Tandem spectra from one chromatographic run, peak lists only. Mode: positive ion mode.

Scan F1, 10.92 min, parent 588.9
{"m_z": [81.2,95.2,109.2,111.2,123.2,135.3,141.3,173.5,173.5,191.2,207.4,217.4,235.4,253.5,271.5,302.1,327.6,328.6,518.6,553.8,554.8,589.0], "h": [5,7,7,4,5,4,3,4,10,3,5,7,6,6,4,2,100,24,2,22,12,3]}

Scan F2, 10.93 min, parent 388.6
{"m_z": [81.2,107.2,111.2,113.2,135.3,146.8,146.9,163.3,173.5,181.3,191.3,203.3,209.3,227.4,228.4,256.1,339.5,348.7,357.5,371.6,388.7,388.7], "h": [12,10,17,48,17,7,7,16,11,35,33,18,45,100,14,6,45,11,18,17,28,13]}

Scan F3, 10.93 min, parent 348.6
{"m_z": [69.1,70.1,77.0,83.2,93.9,97.2,111.1,111.2,125.2,129.2,135.2,143.2,173.5,175.3,189.3,203.3,296.9,331.5,348.6,348.6,348.7,348.7], "h": [2,21,1,7,1,4,1,2,7,3,2,2,5,2,13,17,1,2,2,3,100,1]}

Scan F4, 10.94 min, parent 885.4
{"m_z": [101.2,115.7,116.6,117.0,123.9,146.8,146.8,146.9,148.8,148.9,150.4,173.5,191.5,211.0,219.4,229.4,248.4,264.7,275.1,367.9,402.2,885.4], "h": [6,8,9,9,9,11,13,11,9,10,11,19,10,11,11,13,25,13,11,14,14,100]}

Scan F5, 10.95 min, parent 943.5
{"m_z": [104.9,173.5,173.5,198.2,224.0,290.5,306.5,308.5,311.6,312.6,314.6,325.1,344.3,382.6,517.8,619.1,620.1,674.2,781.3,782.3,824.7,943.5], "h": [4,7,15,4,4,19,4,11,14,8,4,4,4,10,5,100,87,5,39,59,4,62]}

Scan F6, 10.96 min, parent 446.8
{"m_z": [69.1,81.2,95.2,107.2,109.2,125.2,136.2,136.2,137.2,137.2,137.3,137.9,146.8,146.8,149.2,155.2,173.5,173.5,197.7,279.5,280.5,354.4], "h": [8,2,3,3,5,4,100,15,10,25,10,2,2,4,4,6,4,3,2,3,6,2]}

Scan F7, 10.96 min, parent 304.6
{"m_z": [58.1,91.1,103.1,113.2,119.2,122.1,130.9,131.2,152.0,161.3,172.0,212.4,213.5,232.2,245.4,271.8,273.5,304.6], "h": [13,36,1,5,1,1,1,1,1,1,1,25,1,1,2,1,10,100]}

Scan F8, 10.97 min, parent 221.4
{"m_z": [57.0,69.1,85.1,95.2,105.2,109.2,112.1,115.1,119.2,121.2,123.2,133.2,140.1,145.2,151.2,161.3,165.3,170.8,175.3,179.3,203.3,221.4], "h": [2,5,4,3,3,3,2,1,6,3,5,13,2,3,16,33,4,1,3,4,3,100]}

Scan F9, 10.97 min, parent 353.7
{"m_z": [67.1,69.1,72.1,75.1,81.2,83.2,85.1,95.2,97.2,109.2,123.2,196.4,209.4,213.3,217.4,253.5,292.0,300.0,353.5,353.6,353.7], "h": [4,5,1,47,7,5,4,6,4,5,3,4,3,1,3,3,1,1,20,3,100]}

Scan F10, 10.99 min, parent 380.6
{"m_z": [71.1,89.1,109.2,127.2,155.3,156.3,172.2,173.5,195.3,199.3,249.4,255.9,285.4,286.4,298.8,342.2,343.2,345.5,346.5,380.6,380.6,380.7], "h": [7,11,9,79,100,9,6,36,8,17,9,5,46,9,6,5,5,64,13,10,16,43]}

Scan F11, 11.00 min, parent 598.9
{"m_z": [81.2,95.2,109.2,121.2,123.2,133.2,146.8,146.9,161.3,163.3,175.3,245.5,246.5,263.5,264.5,337.6,338.6,355.6,440.7,527.8,563.8,598.9], "h": [22,21,13,13,11,15,7,8,11,9,10,61,17,100,27,34,16,21,6,11,9,9]}

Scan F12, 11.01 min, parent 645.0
{"m_z": [81.2,85.1,91.1,95.2,97.1,97.2,109.2,111.2,123.2,127.2,137.3,145.2,163.2,173.5,211.4,212.4,229.4,285.5,286.5,303.6,304.6,645.0], "h": [3,6,6,7,5,2,6,3,3,6,2,6,7,7,24,3,3,100,19,73,14,2]}

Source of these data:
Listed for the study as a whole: Synechococcus, environmental samples
MS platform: Orbitrap ID-X
Preparation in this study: Solid-phase extraction (PPL) of marine DOM and algal extracts; LC-MS/MS on Orbitrap ID-X, positive mode, data-dependent MS2.
Run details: material: algal extract; extract: PPL solid-phase extraction; method: Orbitrap ID-X, positive mode, MS2
Data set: DOM Interlab-LCMS 2021 - lab13
Tags: DOM, Interlab study
